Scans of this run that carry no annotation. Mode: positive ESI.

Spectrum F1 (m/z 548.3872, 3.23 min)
89.063		6
133.092		12
177.120		8
181.057		8
233.088		17
307.167		5
323.159		5
337.120		100
338.123		13
503.324		5
548.382		7

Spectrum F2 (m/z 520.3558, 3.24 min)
89.064		92
133.093		100
134.096		9
177.120		50
221.146		8
233.092		11
267.173		9
279.130		9
291.143		9
293.149		18
307.164		19
337.122		26
503.327		17
517.257		8

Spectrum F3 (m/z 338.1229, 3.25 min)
105.038		42
167.079		25
181.058		34
197.058		28
249.122		29
275.089		30
336.172		25
338.121		100

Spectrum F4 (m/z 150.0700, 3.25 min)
77.043		25
78.047		4
95.054		32
105.040		100
106.043		8

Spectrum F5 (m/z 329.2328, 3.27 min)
70.070		4
95.090		10
105.039		32
109.107		4
116.075		5
130.104		5
137.102		6
149.067		100
155.114		40
158.101		9
175.126		19
329.232		15

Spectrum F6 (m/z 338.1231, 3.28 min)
98.978		52
110.979		26
116.991		25
128.992		44
144.068		28
159.090		40
167.079		70
171.005		27
177.016		24
181.057		62
187.084		43
219.112		25
249.123		100
338.125		73

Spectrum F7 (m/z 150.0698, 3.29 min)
77.043		18
95.054		31
105.040		100
106.042		7

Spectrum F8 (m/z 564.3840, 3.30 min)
87.049		7
89.064		55
131.077		5
133.092		100
134.095		7
175.105		4
177.120		42
221.149		10
337.120		8
547.357		22
548.363		5
564.384		6

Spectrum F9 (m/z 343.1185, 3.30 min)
105.039		72
106.042		8
140.053		14
153.060		5
163.083		74
164.086		7
171.073		5
181.059		100
182.062		7
341.209		8

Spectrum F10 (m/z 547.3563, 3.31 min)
87.048		5
89.065		67
133.093		69
134.096		7
177.120		21
181.060		5
233.089		17
307.165		10
337.120		100
338.124		18
339.132		4
545.221		4

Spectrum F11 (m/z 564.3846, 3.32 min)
89.064		82
133.093		100
134.095		8
177.121		47
221.146		8
249.122		10
267.171		11
307.165		21
319.119		10
323.158		8
337.120		27
365.154		7
547.353		14
548.361		7

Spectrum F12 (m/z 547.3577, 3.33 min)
89.064		11
133.092		17
181.055		9
233.089		16
263.092		8
267.170		54
301.113		11
301.139		7
305.148		10
307.167		44
319.121		32
337.121		100
338.123		23
545.286		9

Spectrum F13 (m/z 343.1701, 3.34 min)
95.054		5
105.038		99
106.042		5
140.052		4
163.083		100
164.086		8
181.057		39
341.210		5

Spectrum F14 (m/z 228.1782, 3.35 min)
81.075		25
93.075		27
95.090		37
97.070		47
99.049		22
105.075		27
107.091		43
109.070		29
109.106		100
121.108		27
123.087		69
133.108		36
149.139		23
151.119		81

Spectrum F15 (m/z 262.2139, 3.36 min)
95.090		21
99.050		19
109.107		73
123.087		72
127.119		19
133.108		28
149.140		32
151.119		100
160.070		52
172.070		44
189.073		18
191.151		20
209.163		53
260.162		84

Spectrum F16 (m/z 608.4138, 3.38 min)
87.049		4
89.064		56
131.076		4
133.092		100
134.096		7
175.105		4
177.121		40
221.150		9
267.170		51
268.173		7
365.155		10
591.386		21
592.388		7
608.414		9

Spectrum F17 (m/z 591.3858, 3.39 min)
87.048		8
89.065		66
90.068		5
131.077		5
133.093		100
177.121		35
178.122		6
221.148		6
267.169		16
275.100		7
275.138		5
301.148		7
337.120		9
351.197		7

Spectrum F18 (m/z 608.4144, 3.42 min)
89.064		7
133.093		9
177.120		4
267.170		100
268.174		13
365.154		15

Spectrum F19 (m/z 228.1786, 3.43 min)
71.053		28
93.074		39
95.091		40
97.070		49
105.040		31
105.075		41
107.090		49
109.107		85
121.107		33
123.087		98
125.102		39
133.108		58
149.068		29
151.119		100

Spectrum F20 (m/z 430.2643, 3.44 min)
99.050		10
102.097		8
115.044		14
123.123		23
159.073		31
160.082		6
176.103		6
216.133		100
217.136		8
245.082		6
263.100		6
299.135		7
301.146		9
430.263		8

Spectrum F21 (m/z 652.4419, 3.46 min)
87.049		5
89.065		36
133.093		64
134.096		5
177.121		28
221.150		6
337.121		100
338.125		19
635.413		16
636.420		4
652.442		8

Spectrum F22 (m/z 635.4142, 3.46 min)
87.048		5
89.065		43
131.076		6
133.093		100
177.120		30
291.136		18
293.149		7
319.170		6
321.146		23
323.163		10
325.215		5
337.121		18
338.123		6
365.155		7

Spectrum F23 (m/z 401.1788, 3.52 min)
167.079		11
211.104		100
212.107		8
217.095		9
229.103		9
245.082		10
247.114		15
249.104		8
263.093		9
272.163		18
315.100		7
355.185		7
383.182		16
399.207		7

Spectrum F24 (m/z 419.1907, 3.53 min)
167.079		54
173.068		80
190.072		43
205.097		93
217.096		61
233.089		67
245.081		44
246.085		40
251.100		42
263.093		57
264.096		37
267.085		25
355.187		25
383.182		100

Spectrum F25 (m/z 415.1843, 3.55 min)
189.053		6
209.059		5
227.071		27
245.082		91
246.085		10
263.093		100
264.097		13
281.105		6
415.185		5

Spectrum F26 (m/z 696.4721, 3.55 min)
87.049		11
89.065		40
133.093		100
134.095		9
177.121		48
221.149		9
351.196		13
381.209		9
395.225		9
415.185		11
509.225		17
511.244		20
679.443		24
696.468		18

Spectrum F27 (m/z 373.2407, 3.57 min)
95.090		11
109.107		68
119.091		13
121.109		11
123.088		11
135.124		100
137.104		25
149.066		18
149.141		13
151.156		30
165.173		11
175.158		41
193.168		64
211.180		49

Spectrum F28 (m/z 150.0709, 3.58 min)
77.044		28
91.057		4
95.054		39
105.042		100
106.050		6

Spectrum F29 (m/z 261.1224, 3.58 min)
97.069		8
99.050		14
107.056		10
107.093		11
137.105		21
147.127		10
149.104		17
150.110		9
165.136		7
189.139		15
207.149		100
208.149		11
215.036		9
225.161		17

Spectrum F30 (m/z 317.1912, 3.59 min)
105.039		22
107.055		100
108.058		8
133.072		24
145.072		7
147.089		11
149.068		50
150.072		5
187.121		7

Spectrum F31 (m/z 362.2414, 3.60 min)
73.034		12
89.065		31
98.981		5
102.072		5
105.039		75
106.042		7
107.055		28
133.093		10
159.007		10
163.084		100
164.086		9
177.017		9
187.081		5
207.044		6

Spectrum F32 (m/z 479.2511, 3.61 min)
107.055		100
108.059		8
133.072		26
145.073		6
147.089		15
149.067		7
161.105		7
173.069		6
187.121		28
281.168		16

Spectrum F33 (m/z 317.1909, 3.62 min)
105.039		38
107.055		100
108.058		6
133.072		23
145.072		7
147.089		10
149.068		94
150.071		11
187.122		7

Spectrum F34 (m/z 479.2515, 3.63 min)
107.055		100
108.058		8
133.072		26
145.072		6
147.088		15
149.068		7
161.103		5
173.070		5
187.122		27
188.125		5
281.169		13

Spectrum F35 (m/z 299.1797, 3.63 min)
105.039		8
107.055		100
108.058		10
133.073		15
145.071		7
147.087		7
149.104		8
161.105		9
191.116		9
207.148		8
209.124		11
211.086		13
237.100		15
297.180		9

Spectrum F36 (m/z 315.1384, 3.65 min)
105.039		36
107.055		11
149.068		100
150.071		10

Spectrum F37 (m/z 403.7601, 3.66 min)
89.065		73
105.039		24
133.093		100
144.085		18
149.066		22
163.039		19
177.122		46
207.065		29
221.150		22
233.085		18
240.125		15
251.092		35
277.106		27
381.210		26

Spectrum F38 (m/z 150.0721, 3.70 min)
77.044		22
95.055		32
105.041		100
106.044		8

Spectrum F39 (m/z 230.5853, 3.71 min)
77.044		6
95.055		11
105.040		100
106.044		10
149.069		52
150.072		9
161.001		9
179.012		20
197.024		38
215.035		56
216.038		5

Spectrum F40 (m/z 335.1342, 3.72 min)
105.040		88
145.026		7
149.069		20
161.001		8
163.038		21
179.012		21
181.049		15
197.024		38
207.066		14
215.035		61
225.077		10
230.084		100
267.070		34
285.081		50

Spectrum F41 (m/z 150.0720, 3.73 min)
77.044		24
95.055		33
105.041		100
106.045		8

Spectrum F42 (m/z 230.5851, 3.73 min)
77.044		7
95.055		12
105.040		100
106.043		10
149.069		55
150.072		7
161.000		8
179.012		21
197.024		40
215.035		65
216.039		5

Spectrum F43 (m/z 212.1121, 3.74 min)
77.044		6
95.055		11
105.040		100
106.044		10
149.069		47
150.072		5

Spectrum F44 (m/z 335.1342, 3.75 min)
105.040		100
106.044		10
149.068		38
150.072		13
163.038		25
179.012		20
181.048		16
197.024		45
207.066		16
215.035		80
225.077		13
230.083		86
267.069		31
285.080		51

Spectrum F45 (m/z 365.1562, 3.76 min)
99.050		10
105.039		70
107.052		16
149.068		46
179.011		19
181.050		11
197.024		33
215.035		42
249.121		12
267.068		22
285.080		23
349.218		41
363.203		11
365.159		100

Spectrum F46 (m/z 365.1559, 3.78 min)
105.039		24
123.084		12
149.069		18
167.080		11
197.025		19
215.034		23
223.144		13
251.137		11
267.075		10
285.080		24
349.217		39
350.220		12
363.197		23
365.158		100

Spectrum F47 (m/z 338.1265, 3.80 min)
105.041		60
163.086		15
197.024		35
204.150		19
215.034		82
222.161		22
233.046		17
267.068		34
268.076		16
271.073		15
285.083		41
318.224		46
336.237		100
338.126		31

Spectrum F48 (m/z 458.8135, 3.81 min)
73.033		7
89.065		45
102.074		9
124.088		10
133.094		56
177.123		19
232.083		8
233.090		43
234.095		7
247.093		6
249.159		11
251.175		100
252.180		6
301.115		5

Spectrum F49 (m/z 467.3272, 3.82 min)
89.065		81
102.073		18
124.087		14
133.094		100
144.087		11
155.109		11
177.122		50
218.111		12
233.089		20
251.094		10
261.120		25
277.111		12
447.258		9
465.268		21

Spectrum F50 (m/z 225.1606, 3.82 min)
77.044		9
81.074		6
91.059		8
93.075		6
95.054		22
95.090		8
100.997		6
105.040		100
105.076		11
106.048		7
107.093		13
133.109		10
149.068		57
149.105		17

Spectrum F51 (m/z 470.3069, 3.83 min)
89.065		87
133.093		100
144.085		19
149.066		19
177.124		39
233.090		60
233.131		18
261.124		89
262.132		21
263.139		25
265.155		19
285.082		15
467.286		31
468.292		14

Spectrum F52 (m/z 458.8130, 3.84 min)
80.059		14
89.065		34
105.040		16
133.094		43
149.069		15
177.123		18
215.036		14
233.091		97
234.095		19
247.140		11
249.160		42
251.138		18
251.174		100
285.083		13

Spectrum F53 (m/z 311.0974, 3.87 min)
92.055		21
108.050		37
127.057		4
154.070		11
155.077		8
156.020		39
156.085		100
157.088		6
173.068		8
218.035		8
230.092		5
245.116		12
311.097		19

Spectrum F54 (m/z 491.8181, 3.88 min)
89.066		100
133.093		79
149.069		19
177.122		42
215.036		20
233.093		23
249.163		29
267.070		21
267.175		17
281.188		16
283.169		16
285.082		30
385.072		19
469.272		15

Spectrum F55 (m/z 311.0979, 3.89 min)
92.055		23
108.051		40
127.058		4
141.062		4
154.070		11
155.078		8
156.020		38
156.086		100
157.088		7
173.068		8
218.035		7
230.093		5
245.117		10
311.098		13

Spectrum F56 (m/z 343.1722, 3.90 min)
105.040		100
106.042		9
111.085		4
153.098		4
163.085		82
164.088		12

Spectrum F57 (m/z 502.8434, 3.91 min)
80.059		12
89.065		67
102.073		24
124.088		17
133.093		100
155.111		10
177.122		28
215.034		10
221.153		9
233.092		11
267.069		13
277.119		14
285.080		23
295.067		12

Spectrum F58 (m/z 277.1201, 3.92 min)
95.085		4
105.038		15
107.053		5
107.091		6
109.069		5
133.071		5
137.106		6
149.105		5
160.122		6
197.024		5
201.058		4
215.035		7
233.084		5
277.121		100

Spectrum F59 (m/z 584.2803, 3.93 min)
106.035		24
107.056		34
124.047		75
184.084		28
187.124		13
250.086		18
267.172		34
268.097		100
268.176		10
269.102		20
286.107		34
337.125		13
365.158		8
581.340		7

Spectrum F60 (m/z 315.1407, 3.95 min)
105.040		43
107.055		48
133.073		12
147.089		5
149.069		100
150.072		12
187.122		4

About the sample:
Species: Homo sapiens
Mass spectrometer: maXis
Preparation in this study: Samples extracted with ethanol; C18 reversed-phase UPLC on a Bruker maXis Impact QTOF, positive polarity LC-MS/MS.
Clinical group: healthy late preterm infant
Method: C18 RP-UPLC maXis Impact positive mode
Material: oral cavity swab
